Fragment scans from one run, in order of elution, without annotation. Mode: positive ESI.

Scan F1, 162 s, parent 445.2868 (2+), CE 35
(133.0852, 100)  (177.1113, 40)  (221.1375, 30)  (199.1244, 15)  (635.3831, 12)  (591.3574, 11)  (265.1635, 9)  (102.0669, 8)  (147.3604, 8)  (428.2612, 8)
(155.0982, 7)  (243.1504, 7)  (283.1742, 7)  (173.4580, 7)  (679.4051, 6)  (134.0884, 6)  (147.3704, 6)  (199.6255, 5)  (652.4097, 5)  (147.3498, 5)
(353.2162, 5)  (790.5961, 5)

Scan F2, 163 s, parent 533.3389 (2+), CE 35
(133.0852, 100)  (177.1112, 49)  (221.1375, 39)  (199.1242, 19)  (173.4604, 12)  (679.4097, 12)  (102.0669, 11)  (243.1503, 11)  (353.2158, 10)  (283.1741, 8)
(740.4624, 8)  (524.8257, 8)  (175.0954, 7)  (767.4595, 7)  (784.4890, 7)  (265.1635, 7)  (811.4875, 7)  (723.4349, 7)  (591.3564, 7)  (134.0888, 6)
(155.0986, 6)  (239.1480, 6)

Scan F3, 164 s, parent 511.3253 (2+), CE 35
(133.0853, 100)  (173.4641, 62)  (177.1113, 42)  (221.1374, 30)  (173.4548, 27)  (199.1239, 18)  (828.5115, 14)  (817.7657, 12)  (353.2151, 11)  (195.2449, 11)
(509.6303, 11)  (389.0965, 11)  (283.1740, 10)  (652.8174, 10)  (417.7993, 10)  (194.2837, 10)  (124.0800, 10)  (102.0668, 9)  (134.0884, 8)  (162.9114, 8)
(159.5487, 8)  (156.2765, 7)

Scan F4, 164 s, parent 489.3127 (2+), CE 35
(133.0852, 100)  (177.1111, 49)  (221.1372, 34)  (199.1247, 23)  (173.4566, 20)  (173.4652, 17)  (679.4083, 13)  (510.0971, 12)  (802.9873, 12)  (464.7597, 12)
(508.4019, 12)  (265.1617, 11)  (324.7417, 11)  (178.8817, 11)  (757.6345, 11)  (577.5040, 10)  (245.0992, 10)  (904.7487, 10)  (257.5933, 9)  (102.0670, 9)
(223.9017, 9)  (124.0798, 9)

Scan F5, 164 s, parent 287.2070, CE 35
(98.0594, 100)  (128.0698, 55)  (113.0291, 36)  (110.0356, 34)  (65.0036, 33)  (85.0757, 33)  (116.9171, 31)

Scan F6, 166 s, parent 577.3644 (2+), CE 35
(133.0853, 100)  (173.4650, 50)  (177.1114, 43)  (173.4553, 33)  (221.1375, 13)  (617.7629, 12)  (199.1245, 12)  (809.5074, 11)  (1001.1642, 10)  (134.0887, 10)
(502.7216, 10)  (230.1865, 10)  (223.4834, 9)  (222.4509, 9)  (206.2430, 9)  (191.4201, 8)  (117.0903, 8)  (141.2325, 8)  (242.7063, 8)  (206.2260, 7)
(178.1145, 7)  (186.4918, 7)

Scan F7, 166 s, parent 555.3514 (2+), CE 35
(133.0851, 100)  (177.1112, 65)  (371.2273, 43)  (173.4584, 36)  (221.1364, 25)  (380.4104, 18)  (501.0118, 16)  (655.0464, 15)  (917.0774, 15)  (199.1240, 14)
(727.9115, 14)  (170.1757, 13)  (246.8856, 13)  (199.6258, 13)  (280.4065, 13)  (265.3779, 12)  (275.7542, 12)  (244.6496, 12)  (192.2879, 11)  (121.5794, 11)
(131.7506, 9)  (115.2083, 8)

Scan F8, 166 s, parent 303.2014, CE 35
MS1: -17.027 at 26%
(59.0600, 100)  (70.0193, 8)  (97.0629, 7)  (58.9273, 7)

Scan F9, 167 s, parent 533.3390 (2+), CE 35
(133.0852, 100)  (173.4632, 70)  (177.1111, 36)  (173.4521, 19)  (221.1373, 17)  (199.1244, 17)  (516.3127, 16)  (590.3576, 12)  (343.7927, 11)  (325.4972, 11)
(502.9835, 10)  (304.4302, 10)  (209.9393, 10)  (158.3094, 9)  (136.8039, 9)  (155.0123, 9)  (145.1176, 9)  (108.9115, 8)  (117.0398, 8)  (111.1161, 8)
(102.0671, 8)  (113.2101, 7)

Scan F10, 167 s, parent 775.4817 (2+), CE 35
(133.0852, 100)  (173.4572, 54)  (177.1114, 46)  (355.0698, 32)  (199.1243, 27)  (1263.2913, 26)  (173.4659, 24)  (570.6418, 23)  (287.0161, 21)  (496.2643, 20)
(217.1302, 19)  (181.2513, 19)  (134.0885, 19)  (319.2345, 18)  (276.5470, 18)  (210.1555, 17)  (193.2219, 17)  (167.7054, 15)  (150.2157, 14)  (147.0943, 14)

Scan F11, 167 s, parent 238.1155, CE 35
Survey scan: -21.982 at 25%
(238.1150, 100)  (198.2030, 18)  (180.8104, 17)  (142.9356, 17)  (124.8881, 17)  (64.0115, 15)

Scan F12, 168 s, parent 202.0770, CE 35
(202.0769, 100)  (173.4579, 25)  (173.4670, 4)  (64.4263, 4)  (99.5272, 4)  (194.8923, 3)  (63.7704, 3)  (81.6240, 3)  (163.5935, 3)  (85.1915, 3)
(108.6466, 3)  (67.8550, 3)  (141.7047, 3)  (86.7547, 3)  (77.9494, 3)  (61.6562, 3)  (57.4485, 3)

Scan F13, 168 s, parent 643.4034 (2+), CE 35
(133.0852, 100)  (177.1114, 46)  (221.1373, 33)  (173.4651, 14)  (643.4034, 13)  (1048.6418, 13)  (199.1245, 12)  (960.5926, 12)  (916.5618, 10)  (265.1636, 10)
(134.0885, 9)  (283.1736, 9)  (1005.6166, 9)  (173.4557, 8)  (485.2961, 7)  (872.5375, 7)  (828.5139, 7)  (177.6129, 7)  (239.1483, 7)  (353.2145, 6)
(131.0694, 6)  (1166.6255, 6)

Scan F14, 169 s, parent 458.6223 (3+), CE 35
(173.4602, 100)  (147.3613, 86)  (147.3505, 77)  (147.3703, 72)  (147.3425, 69)  (1145.0089, 55)  (710.7200, 52)  (369.2250, 51)  (320.6081, 49)  (507.1313, 48)
(133.0850, 47)  (246.6287, 47)  (192.3543, 46)  (173.5575, 37)  (122.0566, 33)  (126.0533, 30)

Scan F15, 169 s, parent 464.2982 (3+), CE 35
(133.0852, 100)  (177.1113, 49)  (173.4634, 31)  (221.1374, 25)  (447.4033, 22)  (199.1245, 20)  (155.0984, 12)  (591.3596, 9)  (503.3045, 8)  (131.0697, 8)
(327.2001, 7)  (309.1888, 7)  (353.2163, 7)  (243.1493, 7)  (124.0795, 6)  (784.4916, 6)  (1255.7488, 6)  (580.8950, 6)  (175.0962, 6)  (492.9050, 5)
(652.4044, 5)  (546.2325, 5)

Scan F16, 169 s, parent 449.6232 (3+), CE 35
(173.4588, 100)  (133.0852, 54)  (520.9109, 19)  (177.1113, 17)  (221.1372, 17)  (457.5342, 16)  (247.6637, 16)  (602.8776, 15)  (515.5732, 14)  (173.7926, 13)
(252.9407, 12)  (160.4495, 12)  (143.5529, 11)  (128.0698, 10)  (156.1676, 10)  (156.9298, 9)  (134.0876, 9)  (118.5022, 8)

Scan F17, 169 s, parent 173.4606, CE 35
(114.0906, 100)  (131.1176, 48)  (107.0379, 34)  (66.9763, 34)

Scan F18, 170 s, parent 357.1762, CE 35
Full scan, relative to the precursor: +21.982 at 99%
(296.2932, 100)  (70.0647, 84)  (201.1225, 45)  (280.7370, 29)  (225.9955, 24)  (207.7851, 24)  (349.7111, 24)  (314.1992, 24)  (110.0579, 23)  (80.9662, 22)
(227.8873, 22)  (73.9837, 22)

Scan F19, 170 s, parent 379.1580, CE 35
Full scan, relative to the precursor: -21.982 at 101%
(379.1581, 100)  (89.0592, 23)  (120.0803, 14)  (133.0853, 12)  (318.9355, 12)  (273.2888, 11)  (273.8892, 11)  (241.9932, 11)  (94.8787, 10)  (305.7116, 9)
(200.8759, 9)

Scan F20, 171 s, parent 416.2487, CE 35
(173.4632, 100)  (173.4538, 20)  (173.4222, 8)  (64.3414, 7)  (109.1651, 7)  (326.8995, 7)  (239.8776, 7)  (158.5589, 7)  (224.3627, 7)

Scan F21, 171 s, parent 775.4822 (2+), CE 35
(133.0852, 100)  (177.1112, 38)  (173.4581, 35)  (221.1372, 16)  (199.1242, 13)  (775.4832, 9)  (767.4671, 9)  (229.6505, 8)  (353.2169, 8)  (265.1637, 8)
(131.0695, 8)  (1092.6656, 8)  (173.4678, 8)  (309.1892, 7)  (175.0957, 7)  (766.9670, 6)  (1136.6949, 6)  (1137.6936, 5)  (1048.6357, 5)  (397.2421, 5)
(1005.6207, 5)  (243.1504, 5)

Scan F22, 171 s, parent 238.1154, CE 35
(238.1152, 100)  (161.8605, 19)  (164.1619, 18)  (94.8673, 18)  (173.8830, 17)

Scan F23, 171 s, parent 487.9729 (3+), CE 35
(133.0851, 100)  (173.4595, 78)  (147.3586, 72)  (147.3681, 49)  (147.3494, 49)  (984.5712, 42)  (654.9490, 42)  (418.4105, 41)  (220.3796, 39)  (662.0771, 38)
(207.8485, 37)  (483.9054, 36)  (586.0831, 36)  (147.3769, 36)  (158.7913, 34)  (299.3060, 34)  (164.1971, 33)  (177.5836, 33)  (525.3442, 31)  (153.2759, 28)
(166.5694, 27)  (133.9317, 27)

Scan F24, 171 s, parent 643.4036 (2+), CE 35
(133.0852, 100)  (177.1112, 38)  (221.1373, 18)  (173.4635, 14)  (634.8942, 10)  (199.1248, 9)  (309.1904, 8)  (173.4542, 8)  (199.6261, 8)  (916.5685, 8)
(353.2172, 7)  (283.1735, 7)  (1004.6201, 7)  (134.0888, 7)  (243.1498, 7)  (219.1214, 6)  (1049.6403, 6)  (811.4846, 6)  (1005.6160, 5)  (131.0695, 5)
(229.6499, 5)  (412.8105, 5)

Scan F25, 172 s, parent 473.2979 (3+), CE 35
(173.4567, 100)  (173.4656, 53)  (133.0849, 40)  (799.0821, 30)  (895.1572, 29)  (330.2894, 29)  (661.2988, 28)  (717.2560, 28)  (453.8448, 25)  (396.5190, 24)
(182.7513, 22)  (162.9563, 22)  (232.5616, 22)  (150.5004, 20)  (141.1137, 19)

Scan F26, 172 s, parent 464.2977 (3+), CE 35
(133.0852, 100)  (173.4603, 84)  (447.4033, 57)  (177.1111, 47)  (199.1242, 23)  (221.1376, 22)  (131.0699, 14)  (155.0977, 13)  (383.9392, 13)  (124.0799, 13)
(211.3441, 12)  (238.5182, 12)  (195.1219, 12)  (335.9290, 12)  (341.4889, 11)  (345.3151, 11)  (271.4779, 11)  (243.1500, 11)  (219.4670, 10)  (149.0005, 9)
(146.6269, 9)  (140.8271, 9)

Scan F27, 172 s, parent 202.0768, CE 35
(202.0768, 100)  (103.0862, 7)  (184.1070, 5)  (193.9092, 4)  (83.9549, 3)  (186.7900, 3)  (102.9045, 3)

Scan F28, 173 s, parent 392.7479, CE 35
(89.0591, 100)  (369.4330, 93)  (220.9891, 79)  (203.2595, 75)  (240.0412, 74)  (301.1693, 72)

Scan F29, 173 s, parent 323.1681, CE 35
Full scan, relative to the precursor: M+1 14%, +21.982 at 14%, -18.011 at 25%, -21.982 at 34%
(323.1679, 100)  (70.0648, 7)  (315.3356, 5)  (305.1162, 5)  (98.0597, 5)  (103.8778, 4)

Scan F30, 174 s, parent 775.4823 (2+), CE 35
(133.0852, 100)  (177.1113, 47)  (173.4572, 36)  (221.1374, 21)  (775.4813, 16)  (199.1245, 13)  (173.4675, 12)  (229.6507, 11)  (767.4694, 10)  (353.2158, 9)
(1269.7744, 8)  (1180.7179, 8)  (243.1498, 8)  (131.0697, 7)  (1136.6919, 7)  (1181.7178, 7)  (397.2430, 7)  (1268.7706, 7)  (309.1891, 7)  (175.0951, 7)
(1093.6760, 6)  (960.5936, 6)

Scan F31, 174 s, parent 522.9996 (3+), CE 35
(173.4601, 100)  (133.0852, 95)  (177.1113, 72)  (221.1376, 29)  (199.1250, 22)  (243.1507, 19)  (389.0080, 14)  (175.0960, 14)  (155.0985, 13)  (215.2221, 13)
(884.3091, 12)  (229.6504, 12)  (219.8291, 11)  (397.2410, 11)  (589.2130, 11)  (251.6642, 11)  (665.1517, 11)  (271.8192, 10)  (602.1273, 10)  (169.2088, 9)
(171.4980, 8)  (141.7307, 8)

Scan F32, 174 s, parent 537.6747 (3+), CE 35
(173.4616, 100)  (177.1113, 49)  (221.1370, 33)  (199.1237, 24)  (243.1507, 19)  (740.4604, 18)  (353.2167, 15)  (964.0150, 13)  (1519.5084, 12)  (265.1637, 12)
(288.7098, 12)  (612.8709, 12)  (503.3051, 12)  (414.4674, 11)  (539.2697, 11)  (526.3240, 11)  (967.7101, 11)  (251.6637, 11)  (508.5996, 11)  (251.4537, 10)
(346.9552, 10)  (199.6255, 10)

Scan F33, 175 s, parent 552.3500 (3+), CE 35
(173.4571, 100)  (173.4668, 40)  (177.1111, 39)  (221.1372, 36)  (1522.9603, 13)  (397.2423, 13)  (406.5351, 12)  (588.6754, 11)  (1471.1757, 11)  (207.6374, 11)
(761.2443, 11)  (484.2610, 11)  (1323.0834, 10)  (363.4202, 10)  (288.1589, 10)  (426.0807, 10)  (258.6625, 10)  (350.8020, 10)  (231.9089, 9)  (163.3947, 9)
(168.1062, 9)  (198.8434, 9)

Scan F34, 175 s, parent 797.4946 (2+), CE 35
(133.0851, 100)  (177.1113, 47)  (147.3560, 38)  (173.4639, 37)  (221.1370, 33)  (147.3653, 31)  (789.4860, 30)  (1261.0538, 27)  (1269.7787, 27)  (173.4565, 26)
(1474.5194, 25)  (797.4894, 24)  (147.3480, 24)  (877.5483, 23)  (340.0571, 22)  (303.2637, 21)  (621.7057, 21)  (1163.2095, 21)  (328.3578, 21)  (468.0321, 20)
(169.7062, 20)  (173.0768, 19)

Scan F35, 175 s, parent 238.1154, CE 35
(173.4586, 100)  (238.1156, 61)  (71.8327, 19)  (85.1270, 19)  (139.7563, 18)  (231.6353, 17)  (59.5608, 17)  (110.3234, 16)  (66.1082, 16)  (60.4209, 16)
(107.8341, 15)  (57.7488, 15)  (126.0548, 15)

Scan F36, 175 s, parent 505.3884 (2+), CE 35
(133.0853, 100)  (173.4646, 47)  (177.1114, 43)  (362.2218, 40)  (173.4553, 24)  (635.3817, 24)  (652.4097, 23)  (362.7235, 20)  (410.1280, 19)  (892.9373, 18)
(199.1244, 18)  (730.1312, 17)  (223.5219, 16)  (565.6140, 15)  (586.2041, 15)  (221.1375, 15)  (220.6534, 15)  (169.1260, 14)  (230.9504, 14)  (172.5478, 14)
(225.8333, 13)  (139.8860, 12)

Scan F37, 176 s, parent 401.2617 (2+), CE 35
(173.4602, 100)  (89.0592, 29)  (133.0851, 21)  (177.1116, 17)  (318.8376, 12)  (165.3318, 12)  (493.3861, 12)  (455.6935, 11)  (148.0221, 11)  (155.0984, 11)
(205.6479, 11)  (183.1600, 10)  (146.8752, 10)  (145.3650, 10)  (128.0704, 9)  (129.7189, 8)  (99.0171, 8)  (108.1353, 7)  (100.1392, 6)  (97.5503, 6)

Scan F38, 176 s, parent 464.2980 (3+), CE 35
(447.4022, 100)  (173.4597, 98)  (133.0851, 57)  (177.1115, 35)  (519.5287, 26)  (1249.1173, 23)  (794.0291, 23)  (1130.4475, 23)  (935.5933, 23)  (645.9966, 22)
(362.6485, 21)  (1167.5261, 21)  (243.8805, 21)  (309.6455, 20)  (278.7122, 19)  (184.0964, 19)  (259.8897, 18)  (143.7816, 18)  (133.7478, 17)  (186.0321, 16)
(127.1698, 14)

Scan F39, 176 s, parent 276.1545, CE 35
(114.0542, 100)  (68.0491, 46)  (142.0491, 41)  (102.8777, 35)  (154.1434, 33)  (203.9040, 33)  (236.9942, 33)

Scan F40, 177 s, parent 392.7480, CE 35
(342.9644, 100)  (124.0815, 99)  (303.3058, 99)  (304.9687, 98)  (226.1723, 98)  (210.9453, 96)  (197.0151, 88)  (197.0271, 83)

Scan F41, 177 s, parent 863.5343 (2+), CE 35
(177.1113, 100)  (221.1373, 65)  (173.4638, 47)  (863.5366, 41)  (855.5207, 29)  (229.6502, 24)  (175.0957, 22)  (1357.8302, 22)  (243.1490, 21)  (856.0098, 20)
(397.2443, 19)  (1622.3815, 19)  (309.1891, 19)  (279.9518, 18)  (638.7967, 18)  (283.1742, 18)  (1555.2885, 18)  (353.2173, 18)  (192.5041, 17)  (524.3333, 17)
(587.5767, 17)  (1285.9805, 17)

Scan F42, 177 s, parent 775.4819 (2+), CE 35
(133.0851, 100)  (177.1113, 57)  (221.1371, 33)  (147.3600, 23)  (131.0698, 21)  (173.4623, 20)  (147.3683, 18)  (199.1242, 18)  (175.0951, 15)  (767.4689, 15)
(147.3407, 14)  (1312.7964, 14)  (1379.3423, 13)  (638.0756, 11)  (358.6249, 11)  (270.1355, 11)  (914.0261, 11)  (1248.9690, 11)  (147.3489, 11)  (193.4086, 10)
(352.0727, 10)  (168.6372, 10)

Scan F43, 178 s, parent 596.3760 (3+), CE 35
(177.1113, 100)  (221.1376, 73)  (243.1507, 38)  (173.4602, 25)  (199.1242, 22)  (353.2161, 21)  (1402.3210, 21)  (221.6385, 19)  (363.1284, 17)  (361.3632, 17)
(183.8492, 16)  (1249.2559, 16)  (265.1639, 16)  (707.1843, 16)  (1326.0859, 16)  (475.2172, 15)  (309.1877, 15)  (589.6494, 15)  (175.0954, 15)  (234.0373, 14)
(340.9986, 14)  (147.6429, 13)

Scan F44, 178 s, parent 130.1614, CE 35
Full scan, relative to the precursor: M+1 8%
(130.1584, 100)  (88.1116, 78)  (57.0695, 6)  (74.0960, 3)

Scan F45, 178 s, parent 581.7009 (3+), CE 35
(177.1113, 100)  (221.1376, 75)  (147.3525, 48)  (147.3613, 47)  (173.4599, 45)  (147.3439, 45)  (537.5328, 44)  (243.6523, 41)  (785.4844, 37)  (147.3699, 36)
(1620.6613, 33)  (1119.6228, 33)  (1006.6302, 33)  (1667.1061, 32)  (199.1242, 32)  (382.8834, 31)  (1025.0115, 30)  (1597.0383, 30)  (354.9417, 29)  (1547.8394, 28)
(243.1499, 27)  (222.1406, 27)

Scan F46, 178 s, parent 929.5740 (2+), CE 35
(173.4557, 100)  (173.4665, 72)  (177.1114, 47)  (929.5744, 26)  (243.1505, 17)  (229.6510, 17)  (1312.7974, 15)  (622.4362, 15)  (404.7344, 15)  (514.8334, 14)
(825.5100, 13)  (221.1368, 12)  (173.4758, 12)  (199.9698, 12)  (296.4335, 12)  (453.0661, 12)  (944.6938, 12)  (603.5256, 12)  (321.8807, 11)  (399.2549, 11)
(232.9420, 11)  (607.3790, 11)

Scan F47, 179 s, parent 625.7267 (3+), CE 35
(173.4635, 100)  (177.1112, 74)  (221.1372, 66)  (199.1242, 42)  (173.4538, 28)  (841.5222, 18)  (265.1628, 17)  (229.6516, 16)  (447.4607, 15)  (243.1498, 13)
(1028.9369, 13)  (810.9894, 13)  (309.1897, 13)  (461.9460, 12)  (224.7967, 12)  (483.2310, 11)  (193.7935, 11)  (186.6736, 11)  (195.9384, 10)  (319.6725, 10)

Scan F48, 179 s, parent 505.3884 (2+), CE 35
(173.4605, 100)  (133.0853, 94)  (362.2220, 47)  (177.1113, 42)  (221.1370, 33)  (199.1243, 20)  (929.1788, 18)  (450.9688, 17)  (753.1003, 17)  (530.9892, 16)
(806.4829, 16)  (220.2128, 15)  (353.6837, 15)  (260.8572, 14)  (155.0989, 13)  (154.1009, 13)  (182.8265, 13)  (132.6635, 12)  (168.4258, 12)  (102.0667, 11)
(129.0661, 10)  (135.7332, 10)

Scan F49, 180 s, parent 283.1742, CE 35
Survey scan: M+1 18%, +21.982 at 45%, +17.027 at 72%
(70.0647, 100)  (128.0698, 48)  (73.0280, 47)  (98.0596, 45)  (203.1927, 40)

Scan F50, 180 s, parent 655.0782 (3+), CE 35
(177.1115, 100)  (221.1375, 97)  (173.4627, 63)  (243.1507, 35)  (265.1635, 33)  (842.0198, 30)  (155.0985, 27)  (273.6772, 26)  (916.5664, 26)  (697.6780, 24)
(568.1501, 24)  (246.2360, 23)  (173.4549, 23)  (684.3312, 21)  (818.8700, 21)  (283.1747, 21)  (731.1910, 20)  (199.1239, 20)  (430.3761, 19)  (320.9471, 19)
(613.7773, 19)  (251.6646, 19)

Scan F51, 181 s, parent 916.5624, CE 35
(606.5857, 100)  (125.9196, 72)  (115.0225, 70)  (124.8302, 68)  (108.0431, 64)

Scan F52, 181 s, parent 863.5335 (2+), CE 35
(173.4605, 100)  (177.1111, 17)  (173.4499, 14)  (173.4711, 13)  (173.4421, 13)  (221.1381, 10)  (651.1909, 9)  (816.0176, 9)  (773.0590, 8)  (562.0473, 8)
(191.8216, 8)  (198.2060, 8)  (551.4357, 8)  (316.7181, 8)  (269.5461, 7)  (173.4337, 7)  (500.4561, 7)  (573.5692, 7)  (338.8301, 7)  (208.1141, 7)
(246.2250, 7)  (143.8128, 5)

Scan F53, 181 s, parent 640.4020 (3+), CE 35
(173.4608, 100)  (177.1113, 14)  (221.1378, 11)  (623.5071, 10)  (674.6793, 10)  (373.2634, 9)  (448.9373, 9)  (483.8085, 8)  (221.8904, 8)  (221.9324, 7)
(152.0430, 7)  (155.6942, 6)

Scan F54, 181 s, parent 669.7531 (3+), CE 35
(173.4616, 100)  (177.1113, 30)  (221.1374, 19)  (1309.4375, 10)  (354.5362, 10)  (1496.6173, 9)  (695.3843, 9)  (841.5175, 9)  (256.8800, 9)  (1224.7560, 9)
(338.6289, 9)  (617.9627, 8)  (609.4827, 8)  (229.6491, 8)  (214.4159, 8)  (229.3026, 8)  (233.5766, 8)  (213.8742, 8)

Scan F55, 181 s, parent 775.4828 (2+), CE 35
(173.4615, 100)  (133.0852, 19)  (177.1116, 16)  (561.2948, 7)  (1083.8579, 7)  (733.1822, 7)  (360.0269, 6)  (232.6083, 6)  (615.0456, 6)  (235.0591, 5)
(213.7963, 5)  (228.3439, 5)  (191.3210, 5)  (207.6564, 5)  (142.2209, 4)

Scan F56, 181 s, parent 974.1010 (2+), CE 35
(173.4620, 100)  (177.1111, 8)  (965.5762, 8)  (820.7184, 8)  (1123.2008, 8)  (495.5588, 7)  (1346.7189, 7)  (950.2214, 7)  (712.9639, 6)  (237.5342, 6)
(458.3516, 6)  (269.2229, 6)  (693.2221, 6)  (153.2480, 5)  (157.7380, 5)

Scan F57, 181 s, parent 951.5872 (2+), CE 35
(177.1116, 100)  (173.4587, 95)  (951.5820, 93)  (221.1360, 80)  (682.0810, 69)  (1585.6190, 63)  (328.1903, 62)  (1260.2996, 61)  (278.2380, 60)  (213.8006, 57)
(446.9984, 57)  (186.8914, 55)  (818.0928, 54)  (197.4756, 53)  (255.5393, 52)  (360.5966, 51)  (153.7025, 44)  (161.2489, 41)

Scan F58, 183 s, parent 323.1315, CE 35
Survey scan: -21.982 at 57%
(323.1316, 100)  (173.4602, 12)  (147.3602, 9)  (147.3697, 7)  (147.3495, 7)  (213.3057, 6)  (147.3883, 6)  (173.4291, 5)  (147.4414, 5)  (246.4957, 5)
(283.1104, 5)  (90.5475, 5)  (68.8208, 4)  (67.1175, 4)  (184.7527, 4)  (292.4891, 4)  (63.6996, 4)  (59.4730, 4)

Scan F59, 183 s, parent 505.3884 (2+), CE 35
(133.0852, 100)  (362.2207, 47)  (177.1114, 39)  (173.4583, 29)  (221.1374, 24)  (264.1309, 24)  (503.3074, 20)  (276.1004, 19)  (758.8460, 16)  (736.1162, 16)
(422.5148, 16)  (282.1444, 15)  (280.2096, 15)  (906.7827, 15)  (199.1234, 14)  (217.9874, 14)  (437.2737, 14)  (222.3182, 13)  (242.2379, 12)  (270.2139, 12)
(129.8599, 11)  (129.6770, 10)

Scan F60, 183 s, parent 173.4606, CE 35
(173.4618, 100)  (114.3352, 18)  (131.2782, 16)  (69.9022, 16)  (50.8620, 16)  (55.7824, 16)  (54.3851, 16)  (73.3396, 15)  (87.6464, 15)  (56.7777, 15)
(87.8122, 14)

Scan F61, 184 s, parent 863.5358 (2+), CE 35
(173.4648, 100)  (173.4552, 55)  (177.1111, 19)  (1649.9731, 16)  (349.3517, 15)  (837.2622, 15)  (739.2471, 15)  (360.4674, 14)  (840.2874, 14)  (428.1599, 14)
(713.6709, 13)  (169.2710, 13)  (303.8543, 12)  (331.0269, 12)  (243.1494, 12)  (231.9823, 11)  (148.5232, 10)

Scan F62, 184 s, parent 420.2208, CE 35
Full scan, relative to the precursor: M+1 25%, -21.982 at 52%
(420.2210, 100)  (149.0228, 7)  (151.0955, 4)  (89.0590, 4)  (236.9629, 4)  (68.9381, 3)  (272.9246, 3)  (130.0104, 3)  (66.9827, 3)

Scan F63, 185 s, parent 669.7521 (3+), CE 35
(177.1115, 100)  (173.4579, 89)  (221.1369, 70)  (1501.3833, 60)  (708.4467, 59)  (1022.2049, 55)  (1913.3154, 54)  (1524.0284, 51)  (789.4349, 51)  (447.0934, 49)
(227.4721, 49)  (254.3460, 45)  (173.4654, 44)  (157.5024, 36)

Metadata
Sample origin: Homo sapiens
MS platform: Obitrap ID-X Tribrid
Time: 2-10 days (fresh, pre-placement)
Method: HILIC, positive ESI, metabolomics
Material: tibial bone
Clinical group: deceased body donor
Decomposition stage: Fresh
Data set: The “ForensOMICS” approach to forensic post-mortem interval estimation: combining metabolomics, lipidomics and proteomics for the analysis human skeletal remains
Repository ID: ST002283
